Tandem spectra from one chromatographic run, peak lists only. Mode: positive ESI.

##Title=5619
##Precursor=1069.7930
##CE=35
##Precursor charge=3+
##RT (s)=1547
#m/z (Th)	RA
977.5802	10
994.4712	8
1000.1794	7
1013.3063	17
1023.0203	13
1026.4373	26
1032.3346	68
1040.8955	7
1043.6089	9
1055.1516	10
1273.0327	10
1303.9565	12
1357.8837	20
1360.6368	11
1391.8810	9
1408.8719	27
1415.9414	9
1442.8973	33
1451.5966	17
1465.5312	100
1499.4883	14
1548.1273	14

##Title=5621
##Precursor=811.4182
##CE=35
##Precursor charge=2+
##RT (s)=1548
#m/z (Th)	RA
666.2134	8
680.0869	51
681.0187	9
722.3573	5
723.1111	11
736.6239	100
737.5443	18
787.8580	10
788.5378	16
793.1884	8
794.0541	5
801.7874	7
987.7957	4
1065.4958	6
1066.6210	5
1164.5819	19
1165.6101	10
1221.6256	7
1222.5764	5

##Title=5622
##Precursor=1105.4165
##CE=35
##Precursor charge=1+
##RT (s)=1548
#m/z (Th)	RA
721.2903	7
739.2075	4
757.2413	18
883.2830	5
911.1885	44
919.2512	15
943.2144	16
950.2677	13
951.3519	6
982.2275	9
1073.1786	100

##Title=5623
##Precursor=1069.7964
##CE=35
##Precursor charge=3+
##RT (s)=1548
#m/z (Th)	RA
994.3805	18
1000.2097	21
1022.8983	31
1026.5138	37
1027.2389	18
1032.2634	82
1032.9120	96
1055.1284	45
1357.8280	37
1358.6232	24
1408.7997	25
1409.6516	24
1416.3514	23
1442.6143	33
1443.5146	27
1451.9020	29
1457.0516	20
1465.2932	96
1466.0208	100
1466.6898	55
1499.5392	27
1548.3107	60

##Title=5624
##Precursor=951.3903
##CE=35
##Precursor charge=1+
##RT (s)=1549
#m/z (Th)	RA
757.1514	15
789.2543	13
796.3405	27
828.3830	7
901.3984	7
919.2663	100
933.3510	4

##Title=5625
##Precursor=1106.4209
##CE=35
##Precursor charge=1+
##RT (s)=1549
#m/z (Th)	RA
721.2792	4
722.2280	5
757.2626	15
758.2178	15
789.2806	8
790.2144	4
884.2408	4
911.3064	20
912.2906	33
919.2810	4
920.2389	16
943.3013	9
944.1801	14
950.1528	5
951.2618	19
952.2744	9
982.2430	5
983.2054	11
1073.4487	55
1074.2894	100

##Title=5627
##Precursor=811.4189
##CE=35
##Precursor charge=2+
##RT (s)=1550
#m/z (Th)	RA
666.0502	13
680.0635	38
680.9437	6
722.5703	10
736.6031	100
737.5269	14
788.0955	19
789.0386	5
793.2601	6
801.6666	5
1065.5149	8
1164.5939	12
1165.5781	8
1221.6326	5
1222.6179	5

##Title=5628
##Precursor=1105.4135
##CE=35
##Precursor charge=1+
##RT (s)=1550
#m/z (Th)	RA
721.2953	8
739.2563	6
757.1598	19
788.3823	5
820.1309	4
883.2625	5
910.5719	7
911.2937	37
919.2743	14
943.2930	17
950.1866	13
951.2742	7
982.1589	9
1073.1907	100

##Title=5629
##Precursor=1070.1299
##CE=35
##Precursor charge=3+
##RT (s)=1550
#m/z (Th)	RA
990.8142	13
994.7263	9
1009.5709	9
1026.5537	7
1032.4536	100
1035.3960	8
1048.7756	15
1049.9126	7
1408.8031	27
1409.5459	12
1429.0084	7
1433.8734	8
1442.7419	32
1443.6827	9
1451.2552	14
1455.9570	8
1457.0115	16
1465.0331	24
1465.7379	82
1485.5990	8
1499.7086	14
1548.0436	26

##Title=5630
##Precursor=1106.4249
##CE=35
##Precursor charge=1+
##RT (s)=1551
#m/z (Th)	RA
722.3052	7
757.2848	5
758.3108	20
883.8754	5
911.2728	14
912.2548	36
919.3796	4
920.3130	10
944.3610	14
950.3518	5
951.3477	15
952.2776	5
983.3281	10
1056.4144	6
1073.5327	13
1074.2933	100

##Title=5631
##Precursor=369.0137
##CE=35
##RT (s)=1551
#m/z (Th)	RA
112.8772	8
137.0064	12
154.8999	100
215.0159	40
352.9810	12

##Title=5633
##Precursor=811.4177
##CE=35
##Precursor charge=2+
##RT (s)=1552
#m/z (Th)	RA
666.0706	10
679.8680	28
680.5403	22
722.6899	10
727.6265	5
736.5927	100
737.5242	22
787.8441	7
788.5231	12
793.6572	8
802.0324	6
1065.4932	9
1164.5502	16
1165.6375	10
1221.5898	8
1222.5530	4

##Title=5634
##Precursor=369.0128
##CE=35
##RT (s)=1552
#m/z (Th)	RA
112.9396	9
137.0446	13
154.9694	100
215.0374	35
353.1010	6

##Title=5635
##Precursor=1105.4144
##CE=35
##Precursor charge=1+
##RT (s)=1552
#m/z (Th)	RA
721.3084	6
757.2390	25
788.3059	5
789.2615	6
796.2848	4
911.2026	44
919.3021	10
943.2448	18
950.1686	17
951.2695	8
982.2454	9
1073.2238	100

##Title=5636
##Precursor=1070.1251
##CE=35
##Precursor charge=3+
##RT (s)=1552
#m/z (Th)	RA
972.1448	8
1000.1106	11
1009.8170	8
1026.4465	22
1032.5156	100
1054.8981	16
1357.7104	11
1358.6910	12
1360.1998	9
1409.2839	17
1415.7942	8
1442.7750	16
1443.6735	19
1451.4596	11
1452.3551	9
1456.8766	9
1465.4261	60
1466.3007	40
1499.3331	18
1500.3759	8
1547.8738	19
1548.5697	24

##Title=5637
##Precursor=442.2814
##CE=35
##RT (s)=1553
#m/z (Th)	RA
288.1733	6
306.1795	100

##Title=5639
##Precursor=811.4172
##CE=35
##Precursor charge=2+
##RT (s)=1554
#m/z (Th)	RA
666.0512	20
679.8439	50
680.5654	43
681.4266	5
722.6800	26
728.0903	7
736.3222	100
737.0397	100
738.0042	8
788.0890	29
788.8621	5
793.0668	12
793.9395	7
801.7216	14
994.4089	7
1042.5955	6
1065.5188	9
1066.5671	9
1164.5862	29
1165.6011	18
1221.6199	14
1222.6306	9

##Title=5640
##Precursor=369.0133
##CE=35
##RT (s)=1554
#m/z (Th)	RA
112.9682	5
136.9845	13
155.0006	100
214.9383	37
352.9816	14

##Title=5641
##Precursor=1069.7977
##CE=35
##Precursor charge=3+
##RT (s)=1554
#m/z (Th)	RA
1009.7627	15
1016.9812	11
1022.8708	14
1026.1033	9
1026.7493	22
1032.2924	100
1032.9268	19
1054.8584	24
1218.7208	10
1303.6340	9
1357.7592	14
1408.8351	31
1409.6206	11
1415.6101	11
1434.1107	11
1442.7428	25
1451.3408	18
1456.4702	14
1465.0099	59
1465.8447	92
1499.3510	24
1548.2594	33

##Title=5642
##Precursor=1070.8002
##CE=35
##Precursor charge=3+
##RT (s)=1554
#m/z (Th)	RA
1009.0636	14
1010.2072	9
1023.2542	18
1026.5652	11
1031.8857	13
1032.7695	100
1055.2479	39
1303.9121	12
1358.6237	17
1409.1356	23
1409.8922	15
1416.4091	9
1443.3292	22
1444.2281	12
1451.9003	17
1457.2490	11
1465.4225	47
1466.0494	90
1466.8429	40
1500.1954	21
1548.3776	39
1549.0714	12

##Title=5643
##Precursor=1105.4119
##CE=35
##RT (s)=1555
#m/z (Th)	RA
667.3956	9
668.4868	5
721.3483	7
739.1211	6
757.2986	19
758.2838	5
788.2704	4
789.0172	5
820.2714	6
883.3627	5
893.4542	5
894.3787	4
910.7267	7
911.3798	31
919.3179	15
943.1980	22
950.2860	15
951.1178	5
981.9391	11
1073.3127	100
1086.8942	11
1089.8385	7

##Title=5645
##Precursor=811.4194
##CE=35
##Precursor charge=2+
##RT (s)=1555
#m/z (Th)	RA
666.0632	12
680.0779	45
680.9985	9
722.3672	5
723.1939	8
727.6710	5
736.5814	100
737.5079	14
788.1011	17
789.0617	5
793.2141	8
801.6786	7
994.4183	4
1065.4663	6
1066.5699	4
1164.5715	14
1165.5612	10
1221.5747	5

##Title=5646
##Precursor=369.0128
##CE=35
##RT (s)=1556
#m/z (Th)	RA
112.8887	9
136.9300	9
154.9304	100
197.1621	4
215.0189	41
327.3406	8
351.1363	8
353.0544	29
360.1219	4

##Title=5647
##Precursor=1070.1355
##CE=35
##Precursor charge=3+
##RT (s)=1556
#m/z (Th)	RA
994.7881	14
999.7784	16
1008.5431	11
1009.3979	11
1022.9478	14
1026.4268	21
1031.9521	35
1032.5643	100
1055.0468	18
1218.7881	11
1357.7253	15
1408.8948	28
1415.8807	15
1442.8451	45
1443.6671	13
1451.4095	20
1456.6132	19
1465.0914	55
1465.8674	94
1499.3492	20
1547.8781	24
1548.6262	24

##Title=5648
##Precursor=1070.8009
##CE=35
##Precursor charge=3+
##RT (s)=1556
#m/z (Th)	RA
1013.7991	10
1023.3041	12
1026.6815	16
1032.7804	100
1036.3029	11
1054.8979	13
1055.6095	11
1304.0696	10
1357.8695	11
1358.6786	19
1360.0925	8
1408.9034	19
1409.7400	18
1442.7959	14
1443.7325	29
1451.4384	9
1452.2206	19
1465.5221	68
1466.2000	54
1466.8549	18
1499.8845	22
1548.2864	46

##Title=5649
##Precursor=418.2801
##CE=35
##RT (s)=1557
#m/z (Th)	RA
144.0730	29
187.0852	7
246.2354	9
252.2165	4
270.2037	31
288.1542	100

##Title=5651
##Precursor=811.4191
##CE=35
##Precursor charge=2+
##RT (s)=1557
#m/z (Th)	RA
665.7236	7
666.5121	7
680.1382	49
681.1220	10
722.6450	11
727.5753	6
736.5813	100
737.4846	20
788.0895	19
789.0924	4
792.8874	5
793.5649	8
801.6478	7
1065.5177	8
1066.4707	5
1164.5154	18
1165.5032	13
1221.5807	7
1222.5669	4

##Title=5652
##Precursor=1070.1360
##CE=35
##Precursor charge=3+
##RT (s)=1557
#m/z (Th)	RA
977.5732	13
994.5455	11
1008.4692	9
1009.3755	9
1022.7389	10
1026.2627	12
1032.4279	100
1054.9329	9
1357.6501	13
1400.2312	9
1408.8940	19
1409.7006	13
1415.4169	14
1416.3633	11
1442.5033	27
1443.4344	28
1451.2186	9
1465.1930	75
1466.1904	38
1499.3395	13
1547.6993	32
1548.6830	14

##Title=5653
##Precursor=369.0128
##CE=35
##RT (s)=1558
#m/z (Th)	RA
112.9888	10
137.0183	14
153.0889	5
154.8794	100
177.0682	5
214.9693	53
324.9890	5
327.1397	6
350.9897	12
352.9658	20

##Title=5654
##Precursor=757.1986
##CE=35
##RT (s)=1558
#m/z (Th)	RA
287.2441	42
309.1470	39
471.1854	57
504.7336	57
516.5500	47
526.9902	47
559.7335	98
569.9338	45
577.7432	35
595.3199	58
605.5136	35
659.3774	39
703.2643	100
705.8458	39
710.8574	41
713.2968	40
718.0834	42
720.8782	66
724.9055	38
735.1633	64
740.3890	43
744.5994	97

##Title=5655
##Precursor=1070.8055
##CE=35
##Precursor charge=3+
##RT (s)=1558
#m/z (Th)	RA
1000.7352	7
1023.2988	20
1026.8689	22
1032.2107	15
1032.9463	100
1049.5266	10
1055.2422	20
1304.2516	8
1358.2987	12
1361.0105	8
1409.2209	24
1442.5118	7
1443.2986	33
1444.1385	10
1451.6708	14
1456.8949	8
1465.4348	47
1466.1246	61
1467.0005	27
1499.8749	20
1547.9562	16
1548.7101	31

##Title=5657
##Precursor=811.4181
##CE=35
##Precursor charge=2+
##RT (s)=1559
#m/z (Th)	RA
665.8086	14
666.5812	13
680.0848	92
681.0368	18
722.6048	21
727.7318	9
736.3170	100
736.9193	93
737.5342	31
787.9144	23
788.6700	28
792.8571	5
793.6229	16
801.6932	11
994.4400	7
1065.5256	15
1066.6016	8
1164.5269	31
1165.5381	22
1166.6042	7
1221.5449	13
1222.5898	9

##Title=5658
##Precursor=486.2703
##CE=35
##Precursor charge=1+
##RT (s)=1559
#m/z (Th)	RA
306.2393	16
350.1373	100

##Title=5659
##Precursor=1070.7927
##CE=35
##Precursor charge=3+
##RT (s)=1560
#m/z (Th)	RA
1000.3462	10
1008.9438	10
1023.4929	12
1026.5350	19
1032.1769	13
1032.7878	100
1049.5378	9
1055.1228	11
1358.7728	9
1408.8867	18
1409.8478	15
1416.3120	9
1442.8282	13
1443.6984	24
1451.6107	18
1452.5793	9
1456.7836	13
1465.7732	100
1466.6123	35
1500.2725	13
1548.2560	31
1549.1149	21

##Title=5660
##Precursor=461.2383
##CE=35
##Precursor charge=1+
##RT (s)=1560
#m/z (Th)	RA
414.0218	5
427.9076	9
429.9953	19
442.9041	100
444.9350	21

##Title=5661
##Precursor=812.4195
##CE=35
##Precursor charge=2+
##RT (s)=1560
#m/z (Th)	RA
666.7508	13
680.2183	19
681.0172	40
723.6344	12
728.6896	6
737.1620	100
737.9317	25
738.5884	4
789.0460	22
794.0887	11
802.7131	9
1066.4932	4
1067.4962	6
1164.5242	5
1165.4470	10
1166.5759	13
1223.5450	5

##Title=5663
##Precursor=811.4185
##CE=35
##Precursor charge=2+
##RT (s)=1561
#m/z (Th)	RA
665.8475	7
666.5385	6
679.8064	27
680.5188	26
722.5684	12
727.8169	5
736.5795	100
737.5005	18
787.8610	11
788.5884	13
793.1761	8
794.0693	5
802.0408	4
1065.4510	7
1066.4709	4
1164.5133	15
1165.5533	12
1166.6681	4
1221.5349	7
1222.5701	6

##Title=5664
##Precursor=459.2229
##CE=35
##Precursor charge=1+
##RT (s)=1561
#m/z (Th)	RA
234.9057	25
254.9847	16
265.2054	22
283.1841	16
297.2336	21
334.0714	35
363.0869	32
366.8628	25
375.9848	18
382.8831	34
385.2523	16
399.0739	18
400.0294	21
412.0360	18
413.2877	17
414.9471	28
418.2236	21
426.8731	21
429.0337	23
431.1791	17
441.2170	52
442.8160	100

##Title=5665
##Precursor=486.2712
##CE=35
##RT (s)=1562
#m/z (Th)	RA
306.2655	16
350.1386	100

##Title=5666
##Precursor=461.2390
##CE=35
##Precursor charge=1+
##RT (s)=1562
#m/z (Th)	RA
413.9841	4
428.0454	13
430.0123	11
442.8475	100
444.9264	16
446.0033	7

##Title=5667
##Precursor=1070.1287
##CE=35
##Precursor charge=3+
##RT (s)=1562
#m/z (Th)	RA
994.4561	15
1000.3911	20
1023.1599	27
1026.1228	24
1032.2330	100
1032.9589	19
1054.6814	36
1303.4198	13
1357.5641	29
1408.5997	25
1414.3612	23
1442.5377	40
1443.4324	25
1451.1526	21
1452.0902	16
1456.8075	15
1465.0740	95
1465.7755	78
1499.0160	24
1499.9966	21
1547.5613	25
1548.3800	25

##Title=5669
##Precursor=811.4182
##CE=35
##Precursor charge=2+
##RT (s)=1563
#m/z (Th)	RA
666.0121	10
679.8451	28
680.5468	28
722.5983	13
727.7852	5
736.6122	100
737.5942	17
788.1605	17
789.0956	5
793.1003	7
794.0932	5
801.8301	6
1065.4707	8
1164.5745	16
1165.5532	10
1221.5737	7

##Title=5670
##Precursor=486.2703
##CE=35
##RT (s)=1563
#m/z (Th)	RA
306.2041	17
350.1992	100

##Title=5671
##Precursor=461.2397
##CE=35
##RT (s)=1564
#m/z (Th)	RA
428.1844	6
429.3622	7
429.9787	12
443.0107	100
444.9761	17

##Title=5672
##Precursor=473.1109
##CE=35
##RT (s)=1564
#m/z (Th)	RA
267.0639	9
369.0831	5
387.0079	85
411.0666	8
428.9381	100

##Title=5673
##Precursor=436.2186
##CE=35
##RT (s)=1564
#m/z (Th)	RA
192.1287	48
195.0470	100
224.0889	16
298.8276	22
338.2691	46
341.2220	22
349.9913	15
355.8391	22
365.2214	15
371.9530	30
374.4486	17
387.8522	16
390.0698	18
393.1555	33
394.9265	26
399.3858	16
404.0252	89
408.1525	57
418.2542	71
420.0731	21
421.2043	21
427.0197	25

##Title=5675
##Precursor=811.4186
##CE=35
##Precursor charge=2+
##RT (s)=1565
#m/z (Th)	RA
665.7809	6
666.5018	7
680.1198	45
680.8972	9
722.6647	12
736.5858	100
737.5826	13
788.2059	18
793.2233	6
801.9449	5
1065.4609	6
1066.5344	5
1164.5250	16
1165.6118	11
1221.5813	8

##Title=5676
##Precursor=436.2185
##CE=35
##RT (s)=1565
#m/z (Th)	RA
192.2250	45
195.1069	100
224.1459	47
313.2856	14
322.0954	17
328.3792	25
331.9696	22
344.8782	18
355.0937	20
360.2009	18
363.0488	18
370.1915	21
371.9577	25
390.0996	26
391.1600	19
406.8889	25
407.9240	29
415.1418	16
418.1802	100
419.3617	26
420.2119	49
427.8105	25

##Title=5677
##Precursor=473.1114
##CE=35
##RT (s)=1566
#m/z (Th)	RA
267.1585	10
368.9682	7
385.0399	6
387.1283	90
411.1167	7
428.9773	100

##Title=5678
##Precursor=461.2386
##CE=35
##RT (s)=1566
#m/z (Th)	RA
413.8427	6
427.9659	8
429.3146	7
430.0814	20
442.8951	100
444.9178	16
446.0131	6

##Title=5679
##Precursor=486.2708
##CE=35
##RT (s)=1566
#m/z (Th)	RA
306.1657	15
350.1230	100

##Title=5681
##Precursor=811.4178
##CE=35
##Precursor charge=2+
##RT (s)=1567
#m/z (Th)	RA
308.1511	6
665.8842	15
666.6724	8
679.8048	44
680.5872	53
722.6337	24
723.5873	5
736.3056	88
737.0303	100
737.8941	8
788.1472	31
789.0621	9
792.8493	6
793.5755	15
801.7530	8
994.5310	6
1065.5151	16
1066.5195	7
1164.5009	30
1165.5708	20
1221.5603	11
1222.7169	6

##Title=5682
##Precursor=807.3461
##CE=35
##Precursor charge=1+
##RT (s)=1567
#m/z (Th)	RA
492.1036	25
613.0981	31
645.0699	100
775.1198	29

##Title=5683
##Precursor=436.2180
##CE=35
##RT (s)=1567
#m/z (Th)	RA
192.2388	7
195.1419	100
264.2755	11
287.7118	12
292.0223	13
299.1188	7
331.1406	7
337.1083	8
341.1384	6
364.3340	12
365.1271	8
367.0763	8
382.3789	10
390.4767	22
393.0315	22
393.6847	8
395.0898	20
396.0424	7
404.4578	22
413.6717	22
418.0261	54
420.9098	48

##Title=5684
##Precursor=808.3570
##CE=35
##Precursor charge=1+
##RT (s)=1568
#m/z (Th)	RA
492.1819	18
493.1898	16
613.0667	17
614.1434	24
645.1119	64
646.1690	100
775.1104	15
776.2183	29
780.0187	8
790.3979	5

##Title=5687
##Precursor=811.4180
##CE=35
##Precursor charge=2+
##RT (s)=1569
#m/z (Th)	RA
666.1335	11
679.8787	29
680.5491	25
722.6329	14
736.6420	100
737.5838	19
787.8514	8
788.5668	12
793.1889	7
794.0403	5
801.7523	7
994.4136	5
1065.4695	7
1164.5454	17
1165.5671	9
1221.5005	7

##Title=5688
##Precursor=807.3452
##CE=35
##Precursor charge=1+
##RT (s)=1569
#m/z (Th)	RA
492.1064	21
613.1846	28
645.0854	100
775.1945	14

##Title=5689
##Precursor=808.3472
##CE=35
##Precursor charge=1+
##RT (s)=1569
#m/z (Th)	RA
492.2032	33
493.2816	16
613.1006	21
614.1351	24
645.1035	100
646.1887	91
775.1051	20
776.0488	21

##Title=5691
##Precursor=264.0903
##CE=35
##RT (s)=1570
#m/z (Th)	RA
119.1491	6
218.0345	23
221.1443	6
222.9564	13
235.9295	8
246.1077	23
247.0447	13
248.1445	9
248.9969	100
251.0427	5
255.0906	9

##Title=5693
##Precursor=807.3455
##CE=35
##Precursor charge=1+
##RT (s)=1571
#m/z (Th)	RA
492.1326	26
613.1085	25
645.1371	100
775.0875	17

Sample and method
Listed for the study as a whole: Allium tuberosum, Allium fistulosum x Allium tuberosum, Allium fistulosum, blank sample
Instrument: LTQ-FT (Thermo Fisher Scientific)
Sample: organism: Allium fistulosum x Allium tuberosum; cultivar: Nakamidori; tissue: leaf
Project: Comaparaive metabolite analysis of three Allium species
